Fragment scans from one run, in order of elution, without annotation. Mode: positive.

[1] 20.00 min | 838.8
strong (>30%): 227.0 362.9
medium (5-30%): 634.9 430.9 702.9 566.9 510.4 770.9 167.8 702.8 211.7 835.8 704.9 705.0 159.0 189.1 175.1 122.1 149.1 202.8 511.4 73.2

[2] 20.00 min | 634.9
strong (>30%): 227.0 362.9 430.9 633.1
medium (5-30%): 635.2 498.9 159.0 228.0 509.4 431.9 432.9 566.9 631.4 363.9 624.1 589.4 423.6 173.1 613.7 455.3 82.7 364.9

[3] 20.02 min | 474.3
strong (>30%): 474.3
medium (5-30%): 463.3 210.1 207.1 147.2 219.2 456.3 461.4 242.9 442.0 367.3 471.3 464.3 474.3 201.0 471.4 47.3 226.9 254.1 472.1 341.3 438.9

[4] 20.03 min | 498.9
strong (>30%): 227.0 496.3
medium (5-30%): 362.9 159.0 496.8 430.9 294.9 497.3 121.4 419.8 218.7 188.4 144.6 161.0 229.0 316.0 431.9 441.3 196.4 363.9 134.4 399.9

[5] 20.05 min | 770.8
strong (>30%): 227.0 430.9 498.9 634.9
medium (5-30%): 159.0 566.9 294.9 362.9 217.1 509.4 324.9 227.0 568.9 495.3 195.4 218.1 703.9 281.2 449.6 499.9 58.8 179.5

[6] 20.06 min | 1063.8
strong (>30%): 577.4 509.4 510.4
medium (5-30%): 578.4 227.0 579.4 242.9 446.9 351.6 436.9 582.8 285.0 264.9 243.9 467.2 511.4 940.6 525.4 563.5 757.8 217.1 430.9

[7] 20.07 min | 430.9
strong (>30%): 226.9
medium (5-30%): 159.0 91.0 229.1 428.4 224.4 429.3 311.3 221.6 362.9 415.3 428.3 88.5 431.1 228.0 375.3 429.2 49.1 98.9 100.1 430.8 183.7

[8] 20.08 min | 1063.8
strong (>30%): 509.4 577.4 510.4 578.4
medium (5-30%): 430.9 579.4 1063.8 511.4 227.0 439.1 512.4 525.4 187.9 578.8 312.0 573.1 608.9 169.0 345.9 578.5 582.9 825.4

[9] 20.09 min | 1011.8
strong (>30%): 525.4 526.4
medium (5-30%): 527.4 528.4 226.9

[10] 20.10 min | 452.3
strong (>30%): 452.3
medium (5-30%): 385.2 441.8 397.3 359.1 339.3 427.3 68.2 450.4 329.2 452.4 224.1 336.9 381.3 415.3 442.3

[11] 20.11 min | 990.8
strong (>30%): 509.4
medium (5-30%): 510.4 504.4 409.4 505.4

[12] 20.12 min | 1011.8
strong (>30%): 525.4 526.4
medium (5-30%): 527.4
weak (<5%): 227.0

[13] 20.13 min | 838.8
strong (>30%): 838.6 566.9 227.0 702.9 509.4
medium (5-30%): 351.2 634.9 838.8 362.9 430.9 228.0 442.0 358.3 814.5 91.5 159.0 684.4 50.1 465.2 371.1 807.0 308.9

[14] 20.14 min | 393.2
strong (>30%): 393.2
weak (<5%): 173.7 90.1 347.2 391.2 175.6 174.1 285.1 383.4 387.5 393.1 393.1 300.5 186.5 224.3 391.2 391.3 391.3

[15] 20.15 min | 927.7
strong (>30%): 441.3
medium (5-30%): 442.3 509.4 443.3 227.0 306.9
weak (<5%): 925.6 371.2 439.1

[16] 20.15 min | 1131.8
strong (>30%): 509.4 510.4 645.4 646.4
medium (5-30%): 159.0 226.9 362.9 644.5 306.9 1131.8 641.4 648.4 511.4 159.0 430.9 647.4 995.8 643.1 206.8 277.3 442.9 441.1

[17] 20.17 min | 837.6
strong (>30%): 837.6
medium (5-30%): 702.9 226.9 288.9 130.0 217.1 356.9 353.3 283.9 498.9 613.5 509.4 351.1 697.4 222.0 389.5 691.3 297.1 337.0 369.9 571.0 173.4

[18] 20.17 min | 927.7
strong (>30%): 441.3
medium (5-30%): 442.3 509.4 510.4 925.6 227.0 159.0 440.9 306.9 793.5 261.1
weak (<5%): 442.9 215.2 436.3 163.7 313.2 509.1 414.8 91.6 112.6 250.2 437.3

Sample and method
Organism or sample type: Peltigera hymenina (lichen)
Acquired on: maXis
Study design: Surface scrapes from 110 spots of a single Peltigera lichen piece were extracted and analysed by LC-MS/MS to map small molecules and assign them to the microbial producers. The runs are spatial samples of one specimen, with no treatment groups.
Preparation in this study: Lichen surface scraped with a needle, extracted with organic solvent (50:50 acetonitrile/water), analysed by UHPLC on a C18 column with Maxis Q-TOF, positive ESI, data-dependent MS/MS.
Sample: extract: 50:50 acetonitrile/water; method: UHPLC C18, Maxis Q-TOF, positive ESI; material: lichen surface scrape
Study: Peltigera sp Lichen Average Surface Scrape
